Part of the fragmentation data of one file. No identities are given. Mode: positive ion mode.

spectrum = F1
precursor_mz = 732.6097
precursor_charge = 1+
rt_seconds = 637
MZ | I(rel)
:-: | :-:
184.0728 | 999
185.0759 | 143
732.6094 | 301

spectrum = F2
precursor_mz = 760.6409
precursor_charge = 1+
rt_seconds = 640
MZ | I(rel)
:-: | :-:
184.0724 | 999
185.0750 | 126
760.6393 | 340

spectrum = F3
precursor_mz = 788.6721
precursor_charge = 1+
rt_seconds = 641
MZ | I(rel)
:-: | :-:
184.0728 | 999
185.0761 | 188
788.6710 | 455

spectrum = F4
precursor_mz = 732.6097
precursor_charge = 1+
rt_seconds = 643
MZ | I(rel)
:-: | :-:
184.0726 | 999
185.0758 | 170
732.6068 | 302

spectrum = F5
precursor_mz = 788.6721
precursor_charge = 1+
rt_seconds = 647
MZ | I(rel)
:-: | :-:
184.0724 | 999
185.0756 | 167
788.6699 | 412

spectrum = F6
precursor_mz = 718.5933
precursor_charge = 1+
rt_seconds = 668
MZ | I(rel)
:-: | :-:
184.0723 | 999
185.0760 | 119
718.5904 | 235

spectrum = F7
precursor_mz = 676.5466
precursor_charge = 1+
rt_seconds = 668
MZ | I(rel)
:-: | :-:
184.0723 | 999
185.0752 | 151
676.5455 | 149

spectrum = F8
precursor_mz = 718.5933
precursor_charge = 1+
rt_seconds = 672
MZ | I(rel)
:-: | :-:
184.0730 | 999
185.0762 | 135
718.5919 | 288

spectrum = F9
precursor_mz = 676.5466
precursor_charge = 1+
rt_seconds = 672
MZ | I(rel)
:-: | :-:
184.0728 | 999
185.0770 | 220
676.5468 | 190

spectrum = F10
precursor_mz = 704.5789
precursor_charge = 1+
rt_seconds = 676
MZ | I(rel)
:-: | :-:
184.0730 | 999
185.0761 | 144
704.5787 | 227

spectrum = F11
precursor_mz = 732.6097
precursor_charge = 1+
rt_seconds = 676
MZ | I(rel)
:-: | :-:
184.0728 | 999
185.0761 | 160
732.6075 | 274

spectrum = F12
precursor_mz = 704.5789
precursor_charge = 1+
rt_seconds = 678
MZ | I(rel)
:-: | :-:
184.0732 | 999
185.0761 | 136
704.5779 | 207

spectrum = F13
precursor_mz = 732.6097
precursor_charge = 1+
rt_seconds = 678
MZ | I(rel)
:-: | :-:
184.0728 | 999
185.0761 | 164
732.6087 | 298

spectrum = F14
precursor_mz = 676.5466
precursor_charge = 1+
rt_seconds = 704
MZ | I(rel)
:-: | :-:
184.0727 | 999
185.0761 | 176
676.5461 | 220

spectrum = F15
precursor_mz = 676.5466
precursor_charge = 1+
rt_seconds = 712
MZ | I(rel)
:-: | :-:
184.0724 | 999
185.0757 | 198
676.5461 | 161

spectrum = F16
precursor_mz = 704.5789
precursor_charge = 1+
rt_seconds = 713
MZ | I(rel)
:-: | :-:
184.0728 | 999
185.0759 | 163
704.5765 | 253

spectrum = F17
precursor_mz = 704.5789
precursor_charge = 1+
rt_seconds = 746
MZ | I(rel)
:-: | :-:
184.0726 | 999
185.0753 | 187
704.5786 | 242

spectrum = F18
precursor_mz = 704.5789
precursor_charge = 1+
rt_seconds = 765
MZ | I(rel)
:-: | :-:
184.0720 | 999
185.0752 | 358
704.5756 | 226

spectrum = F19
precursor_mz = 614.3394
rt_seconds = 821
MZ | I(rel)
:-: | :-:
86.0966 | 38
104.1070 | 309
465.2368 | 33
487.2791 | 133
546.3521 | 999
547.3545 | 145

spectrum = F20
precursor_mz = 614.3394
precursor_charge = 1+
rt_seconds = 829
MZ | I(rel)
:-: | :-:
104.1072 | 310
465.2306 | 51
487.2769 | 138
546.3512 | 999
547.3548 | 112

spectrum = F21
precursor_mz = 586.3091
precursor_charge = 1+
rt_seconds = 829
MZ | I(rel)
:-: | :-:
86.0962 | 41
104.1069 | 413
437.2030 | 54
459.2471 | 264
518.3203 | 999
519.3231 | 143

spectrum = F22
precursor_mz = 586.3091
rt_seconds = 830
MZ | I(rel)
:-: | :-:
104.1071 | 356
437.2050 | 51
459.2469 | 196
518.3204 | 999
519.3242 | 116

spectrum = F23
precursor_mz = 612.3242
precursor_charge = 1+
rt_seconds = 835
MZ | I(rel)
:-: | :-:
86.0964 | 30
104.1071 | 384
463.2181 | 36
485.2634 | 168
544.3370 | 999
545.3400 | 148

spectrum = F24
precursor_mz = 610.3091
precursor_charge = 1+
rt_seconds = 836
MZ | I(rel)
:-: | :-:
104.1070 | 387
461.2028 | 38
483.2478 | 161
542.3212 | 999
543.3239 | 132

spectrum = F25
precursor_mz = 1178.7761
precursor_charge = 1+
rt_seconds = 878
MZ | I(rel)
:-: | :-:
226.9506 | 564
430.9099 | 181
634.8744 | 182
702.8614 | 349
770.8499 | 526
838.8367 | 404
906.8230 | 999
940.8181 | 162
974.8118 | 715
1008.8049 | 309
1042.7948 | 897
1076.7935 | 208
1110.7860 | 328
1178.7729 | 206

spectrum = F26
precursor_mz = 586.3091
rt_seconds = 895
MZ | I(rel)
:-: | :-:
104.1066 | 363
313.2733 | 31
437.1990 | 53
459.2475 | 175
460.2568 | 32
518.3200 | 999
519.3216 | 125

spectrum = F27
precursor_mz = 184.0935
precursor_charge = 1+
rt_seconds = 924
MZ | I(rel)
:-: | :-:
67.0557 | 117
102.0903 | 102
125.0199 | 999
158.1683 | 77

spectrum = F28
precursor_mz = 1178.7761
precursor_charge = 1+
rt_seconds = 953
MZ | I(rel)
:-: | :-:
226.9510 | 769
430.9116 | 236
566.8865 | 226
634.8733 | 191
702.8633 | 213
770.8503 | 546
838.8369 | 541
906.8257 | 999
940.8160 | 162
974.8105 | 665
1008.8051 | 360
1042.7961 | 938
1076.7924 | 273
1110.7827 | 464

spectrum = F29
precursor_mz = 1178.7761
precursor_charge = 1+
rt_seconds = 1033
MZ | I(rel)
:-: | :-:
226.9486 | 381
362.9212 | 154
634.8765 | 150
702.8595 | 334
770.8462 | 589
838.8387 | 460
906.8202 | 999
940.8156 | 129
974.8154 | 598
1009.3008 | 167
1042.7957 | 937
1043.2853 | 155
1076.8002 | 175
1110.7849 | 216

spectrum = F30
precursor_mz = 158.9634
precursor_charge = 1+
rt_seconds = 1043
MZ | I(rel)
:-: | :-:
42.0418 | 95
46.0294 | 301
46.9867 | 399
58.0659 | 39
90.9772 | 999

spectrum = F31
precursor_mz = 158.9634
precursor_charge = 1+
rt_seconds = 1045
MZ | I(rel)
:-: | :-:
46.9863 | 379
90.9767 | 999
91.0013 | 352

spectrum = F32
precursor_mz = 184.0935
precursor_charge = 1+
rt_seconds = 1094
MZ | I(rel)
:-: | :-:
58.0633 | 39
94.0611 | 142
95.0613 | 285
125.0220 | 578
126.0349 | 139
137.0119 | 99
138.0205 | 294
169.0650 | 999

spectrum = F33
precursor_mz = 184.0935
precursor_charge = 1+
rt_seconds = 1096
MZ | I(rel)
:-: | :-:
97.0270 | 352
97.0625 | 298
98.9831 | 161
125.0221 | 999
127.0319 | 77
137.0136 | 219
152.0375 | 248
169.0656 | 156
184.0938 | 381

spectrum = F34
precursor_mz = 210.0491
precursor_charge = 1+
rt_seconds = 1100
MZ | I(rel)
:-: | :-:
66.9958 | 300
210.0471 | 999

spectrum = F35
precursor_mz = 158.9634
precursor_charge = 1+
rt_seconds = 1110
MZ | I(rel)
:-: | :-:
41.0393 | 999
90.9761 | 47
91.0525 | 503
130.0595 | 82
141.0998 | 624
141.1365 | 51

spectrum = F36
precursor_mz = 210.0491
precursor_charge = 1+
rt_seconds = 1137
MZ | I(rel)
:-: | :-:
61.9985 | 70
97.1030 | 607
107.0280 | 999
107.0646 | 76
109.0059 | 621
162.0853 | 106
168.0735 | 471
170.0417 | 201
210.0457 | 531

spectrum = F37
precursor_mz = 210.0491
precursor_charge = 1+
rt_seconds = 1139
MZ | I(rel)
:-: | :-:
86.0954 | 259
93.0657 | 281
93.1044 | 27
151.0403 | 545
151.0935 | 27
186.1762 | 109
210.0482 | 999

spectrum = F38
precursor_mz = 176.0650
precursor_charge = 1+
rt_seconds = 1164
MZ | I(rel)
:-: | :-:
43.0183 | 999
43.0436 | 44
148.1110 | 315
149.0809 | 323

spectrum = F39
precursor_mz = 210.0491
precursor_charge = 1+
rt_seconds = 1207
MZ | I(rel)
:-: | :-:
66.9949 | 637
69.0456 | 210
83.0469 | 315
109.0638 | 484
140.0697 | 999
210.0492 | 725

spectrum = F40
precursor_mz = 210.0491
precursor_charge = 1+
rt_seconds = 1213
MZ | I(rel)
:-: | :-:
95.0840 | 389
96.9523 | 70
118.9957 | 254
149.1427 | 17
163.1492 | 345
164.1053 | 229
210.0468 | 999

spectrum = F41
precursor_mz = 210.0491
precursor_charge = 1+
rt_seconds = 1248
MZ | I(rel)
:-: | :-:
81.0353 | 999
81.0623 | 92
123.0440 | 353
135.0803 | 127
164.1045 | 141
198.8489 | 122
210.0512 | 624

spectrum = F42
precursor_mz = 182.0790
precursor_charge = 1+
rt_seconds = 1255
MZ | I(rel)
:-: | :-:
100.1107 | 109
110.0577 | 239
120.0772 | 151
136.0731 | 264
154.0786 | 74
182.0767 | 999

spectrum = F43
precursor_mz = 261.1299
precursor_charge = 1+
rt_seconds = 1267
MZ | I(rel)
:-: | :-:
95.0845 | 134
202.1026 | 23
218.1212 | 124
261.1279 | 999

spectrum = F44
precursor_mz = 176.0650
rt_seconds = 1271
MZ | I(rel)
:-: | :-:
45.0352 | 371
60.0816 | 258
91.0526 | 225
100.1099 | 204
130.0636 | 311
130.0874 | 43
133.0524 | 999
133.0990 | 54
176.0636 | 759

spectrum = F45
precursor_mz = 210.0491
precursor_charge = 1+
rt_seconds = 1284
MZ | I(rel)
:-: | :-:
120.0414 | 798
120.0861 | 426
164.1028 | 326
210.0475 | 999

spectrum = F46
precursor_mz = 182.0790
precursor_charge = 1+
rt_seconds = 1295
MZ | I(rel)
:-: | :-:
100.1091 | 114
100.1382 | 12
108.0820 | 230
108.1218 | 10
110.0555 | 273
110.0838 | 83
137.1127 | 120
138.0876 | 153
146.1040 | 110
154.0831 | 25
182.0796 | 999

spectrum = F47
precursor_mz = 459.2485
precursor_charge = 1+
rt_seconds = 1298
MZ | I(rel)
:-: | :-:
45.0452 | 999
46.0415 | 45
59.0601 | 88
103.0520 | 80
119.0841 | 62
135.0783 | 142
211.0711 | 49
249.0542 | 31
253.0798 | 57
269.1291 | 123
353.1567 | 49

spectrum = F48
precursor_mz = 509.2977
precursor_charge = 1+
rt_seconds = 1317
MZ | I(rel)
:-: | :-:
86.0953 | 25
87.0994 | 25
104.1068 | 593
135.0771 | 23
152.1052 | 28
164.0791 | 55
184.0722 | 551
197.1115 | 35
252.1930 | 41
291.2006 | 45
326.2374 | 22
403.1379 | 22
491.2914 | 63
509.2970 | 999

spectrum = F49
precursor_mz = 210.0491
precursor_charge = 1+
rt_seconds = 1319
MZ | I(rel)
:-: | :-:
44.0579 | 148
82.0739 | 353
97.1009 | 268
119.1579 | 55
132.0430 | 543
164.1055 | 999
174.0922 | 413
210.0493 | 295

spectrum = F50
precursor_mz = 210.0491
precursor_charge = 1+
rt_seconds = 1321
MZ | I(rel)
:-: | :-:
55.0187 | 999
55.0455 | 57
70.0661 | 141
181.1572 | 390

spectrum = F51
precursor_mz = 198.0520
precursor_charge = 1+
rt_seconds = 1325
MZ | I(rel)
:-: | :-:
46.0375 | 999
46.0637 | 68
55.0530 | 124
81.0682 | 179
95.0601 | 533
100.1099 | 115
116.1043 | 693
198.0545 | 797

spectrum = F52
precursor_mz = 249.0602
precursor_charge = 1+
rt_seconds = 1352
MZ | I(rel)
:-: | :-:
117.9879 | 88
118.9947 | 105
177.0884 | 179
192.1589 | 256
231.1067 | 55
231.1814 | 388
231.2600 | 14
247.1777 | 218
249.0575 | 999

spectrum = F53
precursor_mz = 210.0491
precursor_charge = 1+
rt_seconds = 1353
MZ | I(rel)
:-: | :-:
75.0254 | 312
79.0530 | 464
79.0709 | 75
109.0604 | 226
147.0628 | 183
150.0996 | 518
164.1139 | 129
210.0470 | 999

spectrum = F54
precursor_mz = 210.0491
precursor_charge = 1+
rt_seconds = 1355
MZ | I(rel)
:-: | :-:
86.0589 | 106
174.1263 | 195
192.1010 | 217
210.0496 | 999

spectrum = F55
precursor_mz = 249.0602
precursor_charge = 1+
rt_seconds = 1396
MZ | I(rel)
:-: | :-:
114.0661 | 104
118.9942 | 112
136.1096 | 218
136.1536 | 9
193.1207 | 150
249.0610 | 999

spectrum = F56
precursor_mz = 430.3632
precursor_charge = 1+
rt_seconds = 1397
MZ | I(rel)
:-: | :-:
43.0177 | 43
45.0454 | 999
59.0612 | 44
151.1455 | 68
160.0329 | 70
179.1441 | 44
208.0302 | 37
281.1368 | 61
309.1057 | 33
342.0977 | 113

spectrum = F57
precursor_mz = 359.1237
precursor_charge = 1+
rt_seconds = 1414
MZ | I(rel)
:-: | :-:
45.0346 | 23
45.0448 | 101
69.0312 | 15
97.0618 | 11
111.0834 | 28
116.0677 | 57
132.1032 | 23
177.0880 | 216
221.0865 | 36
222.0714 | 69
329.2026 | 14
341.1140 | 65
342.1110 | 23
359.1227 | 999

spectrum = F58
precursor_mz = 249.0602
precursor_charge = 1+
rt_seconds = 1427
MZ | I(rel)
:-: | :-:
41.0391 | 264
41.0615 | 19
41.0692 | 9
67.0571 | 63
118.9931 | 262
119.0289 | 13
249.0590 | 999

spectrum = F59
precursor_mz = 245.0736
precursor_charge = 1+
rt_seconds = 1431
MZ | I(rel)
:-: | :-:
143.0289 | 279
160.0953 | 344
160.1594 | 11
245.0740 | 999

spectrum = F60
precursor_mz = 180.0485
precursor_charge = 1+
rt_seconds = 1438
MZ | I(rel)
:-: | :-:
93.0688 | 325
110.1019 | 971
124.0749 | 295
162.0900 | 999
162.1372 | 39

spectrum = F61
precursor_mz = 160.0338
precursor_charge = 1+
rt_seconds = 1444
MZ | I(rel)
:-: | :-:
70.0632 | 84
88.0767 | 50
117.0574 | 64
118.0608 | 396
131.0668 | 289
132.0759 | 73
133.0836 | 719
142.0626 | 208
143.0679 | 999

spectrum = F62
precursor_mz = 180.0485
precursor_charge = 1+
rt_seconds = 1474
MZ | I(rel)
:-: | :-:
109.0601 | 505
124.0366 | 999
124.0704 | 52
134.0932 | 660
162.0624 | 549

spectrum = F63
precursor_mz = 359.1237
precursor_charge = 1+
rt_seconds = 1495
MZ | I(rel)
:-: | :-:
45.0440 | 18
123.0419 | 28
133.9805 | 13
139.0580 | 21
142.1207 | 27
177.0874 | 199
182.0805 | 23
207.0977 | 61
222.0723 | 21
226.1777 | 28
239.0995 | 24
271.0941 | 18
341.1110 | 49
359.1243 | 999

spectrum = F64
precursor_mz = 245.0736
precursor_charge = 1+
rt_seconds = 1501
MZ | I(rel)
:-: | :-:
60.0810 | 39
94.0756 | 92
97.0665 | 106
104.9590 | 12
113.0774 | 109
125.0299 | 36
158.0798 | 70
163.0720 | 59
199.0848 | 82
228.1068 | 36
245.0737 | 999

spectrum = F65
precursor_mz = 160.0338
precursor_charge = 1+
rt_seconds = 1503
MZ | I(rel)
:-: | :-:
117.0576 | 999
118.0651 | 358
118.8922 | 92
131.0648 | 94
143.0725 | 110
144.0729 | 212
160.0352 | 176

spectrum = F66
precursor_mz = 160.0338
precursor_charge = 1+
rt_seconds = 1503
MZ | I(rel)
:-: | :-:
60.0825 | 999
98.0336 | 107
116.0547 | 350
118.0621 | 147
132.0395 | 58

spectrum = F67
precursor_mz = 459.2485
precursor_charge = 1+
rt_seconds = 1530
MZ | I(rel)
:-: | :-:
45.0449 | 999
59.0591 | 92
119.0842 | 296
133.0872 | 206
195.0964 | 98
197.0782 | 64
237.1079 | 126
253.1013 | 71
270.1298 | 61
293.1374 | 65
302.9733 | 95
386.1720 | 123
450.7148 | 125
459.2533 | 179

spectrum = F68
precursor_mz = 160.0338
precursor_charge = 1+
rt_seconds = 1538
MZ | I(rel)
:-: | :-:
43.0187 | 999
43.0388 | 47
45.0314 | 260
142.0689 | 516

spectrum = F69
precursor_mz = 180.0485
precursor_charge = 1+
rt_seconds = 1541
MZ | I(rel)
:-: | :-:
69.0339 | 785
120.0152 | 999
120.0669 | 43
134.0894 | 417
147.1056 | 706
161.0788 | 481
161.1127 | 40

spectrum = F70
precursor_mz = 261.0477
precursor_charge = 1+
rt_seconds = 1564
MZ | I(rel)
:-: | :-:
169.0781 | 999
191.6430 | 635
220.2189 | 244

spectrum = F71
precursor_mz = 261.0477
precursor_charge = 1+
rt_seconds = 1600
MZ | I(rel)
:-: | :-:
180.1473 | 999
227.0760 | 910

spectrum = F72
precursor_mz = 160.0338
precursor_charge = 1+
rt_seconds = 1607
MZ | I(rel)
:-: | :-:
42.0345 | 378
72.0809 | 999
72.1173 | 42
100.6923 | 102
117.5161 | 141

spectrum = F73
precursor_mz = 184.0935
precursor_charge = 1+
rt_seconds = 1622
MZ | I(rel)
:-: | :-:
60.0792 | 245
86.0973 | 999
98.9829 | 93
102.0901 | 683
102.1178 | 41
125.0030 | 98
166.0620 | 829

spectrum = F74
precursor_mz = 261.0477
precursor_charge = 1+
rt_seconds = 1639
MZ | I(rel)
:-: | :-:
199.0712 | 999
243.1386 | 493

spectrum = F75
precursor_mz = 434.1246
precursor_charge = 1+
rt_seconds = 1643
MZ | I(rel)
:-: | :-:
80.0555 | 44
85.1015 | 32
116.0709 | 101
160.0339 | 999
297.0775 | 278
434.1234 | 98

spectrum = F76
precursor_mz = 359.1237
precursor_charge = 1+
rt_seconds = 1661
MZ | I(rel)
:-: | :-:
67.0267 | 21
123.0374 | 29
138.0606 | 40
162.0533 | 34
177.0874 | 114
203.1819 | 25
207.0992 | 112
221.0850 | 13
227.0865 | 40
239.1022 | 13
300.0282 | 10
301.1103 | 8
341.1107 | 34
359.1237 | 999

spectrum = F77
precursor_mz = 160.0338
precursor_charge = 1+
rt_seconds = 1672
MZ | I(rel)
:-: | :-:
72.0806 | 500
83.0143 | 999
83.0417 | 104
100.0750 | 976
101.0348 | 165
118.0630 | 111
145.0099 | 662

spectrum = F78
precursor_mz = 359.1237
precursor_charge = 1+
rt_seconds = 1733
MZ | I(rel)
:-: | :-:
45.0445 | 105
97.0236 | 41
106.0884 | 55
111.0435 | 69
137.0561 | 61
139.0141 | 66
139.1464 | 111
147.0639 | 72
177.0874 | 345
178.0818 | 142
207.1004 | 311
271.1121 | 100
357.0815 | 32
359.1247 | 999

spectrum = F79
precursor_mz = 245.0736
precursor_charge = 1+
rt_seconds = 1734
MZ | I(rel)
:-: | :-:
131.0809 | 51
140.0693 | 119
143.0303 | 51
158.0769 | 37
199.0792 | 21
200.1218 | 23
201.1429 | 38
245.0740 | 999

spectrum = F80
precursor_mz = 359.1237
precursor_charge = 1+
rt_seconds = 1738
MZ | I(rel)
:-: | :-:
131.0849 | 104
162.0511 | 48
177.0840 | 198
187.0955 | 68
204.0647 | 19
207.0975 | 40
221.0857 | 126
221.1194 | 17
253.1357 | 81
271.1205 | 131
271.1869 | 28
306.2084 | 16
341.1285 | 29
359.1234 | 999

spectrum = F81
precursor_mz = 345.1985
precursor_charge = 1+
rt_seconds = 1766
MZ | I(rel)
:-: | :-:
45.0339 | 261
83.0476 | 98
89.0575 | 127
97.0623 | 159
123.0792 | 145
125.0203 | 440
133.0832 | 36
134.0877 | 71
139.0706 | 41
180.0045 | 63
184.0934 | 999
184.1498 | 31
197.0824 | 46
255.1235 | 73

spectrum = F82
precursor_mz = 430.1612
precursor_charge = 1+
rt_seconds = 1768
MZ | I(rel)
:-: | :-:
45.0455 | 55
60.0807 | 44
87.0988 | 45
104.1071 | 766
105.1102 | 341
106.1124 | 90
184.0724 | 999
185.0758 | 380
186.0772 | 426
412.1948 | 123
430.1636 | 148

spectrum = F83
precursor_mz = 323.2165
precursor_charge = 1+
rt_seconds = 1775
MZ | I(rel)
:-: | :-:
84.0812 | 83
94.0718 | 212
99.0454 | 49
162.1112 | 999
176.1281 | 143

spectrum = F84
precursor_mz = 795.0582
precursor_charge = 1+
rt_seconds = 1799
MZ | I(rel)
:-: | :-:
169.9874 | 70
294.9973 | 73
420.0111 | 566
420.4609 | 31
421.0179 | 145
482.5220 | 111
544.9780 | 66
545.0285 | 999
546.0231 | 68
546.6763 | 33
567.0091 | 100
610.9692 | 67
670.0503 | 153
671.0417 | 40

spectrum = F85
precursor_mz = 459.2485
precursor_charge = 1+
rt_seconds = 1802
MZ | I(rel)
:-: | :-:
45.0454 | 999
59.0601 | 203
89.0608 | 92
107.0841 | 78
119.0837 | 62
133.0823 | 67
140.0440 | 36
185.9584 | 72
197.0782 | 148
223.0577 | 48
239.1230 | 59
369.1870 | 33
442.0376 | 31

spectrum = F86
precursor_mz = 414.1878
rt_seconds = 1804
MZ | I(rel)
:-: | :-:
45.0146 | 78
45.0455 | 308
89.0593 | 55
104.0621 | 55
104.1056 | 208
119.0868 | 242
124.9983 | 59
129.0531 | 55
184.0729 | 999
207.1196 | 76
255.1171 | 51
355.1580 | 67
396.1703 | 58
414.1845 | 115

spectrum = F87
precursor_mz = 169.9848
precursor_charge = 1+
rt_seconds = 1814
MZ | I(rel)
:-: | :-:
51.9397 | 468
82.0328 | 999
83.0623 | 219
124.0867 | 581
124.8928 | 197
127.1303 | 373

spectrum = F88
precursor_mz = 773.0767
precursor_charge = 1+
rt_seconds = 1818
MZ | I(rel)
:-: | :-:
148.0031 | 39
184.0722 | 41
273.0150 | 38
398.0315 | 221
399.0344 | 33
523.0467 | 999
524.0458 | 140
648.0620 | 33
773.0806 | 107

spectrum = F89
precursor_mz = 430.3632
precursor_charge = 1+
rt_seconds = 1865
MZ | I(rel)
:-: | :-:
45.0453 | 999
109.0647 | 51
165.0519 | 41
185.1532 | 49
197.0773 | 43
311.2873 | 44
334.1709 | 40
372.1646 | 46

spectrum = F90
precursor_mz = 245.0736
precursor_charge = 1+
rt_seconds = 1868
MZ | I(rel)
:-: | :-:
57.0327 | 183
82.0737 | 308
114.0883 | 31
125.0307 | 175
143.0268 | 41
144.9266 | 193
158.0800 | 270
245.0727 | 999

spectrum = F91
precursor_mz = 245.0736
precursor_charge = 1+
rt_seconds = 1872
MZ | I(rel)
:-: | :-:
143.0266 | 209
228.0422 | 144
228.0942 | 115
245.0696 | 999

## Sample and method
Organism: Homo sapiens
Mass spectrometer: 6545 Q-TOF LC/MS
Study: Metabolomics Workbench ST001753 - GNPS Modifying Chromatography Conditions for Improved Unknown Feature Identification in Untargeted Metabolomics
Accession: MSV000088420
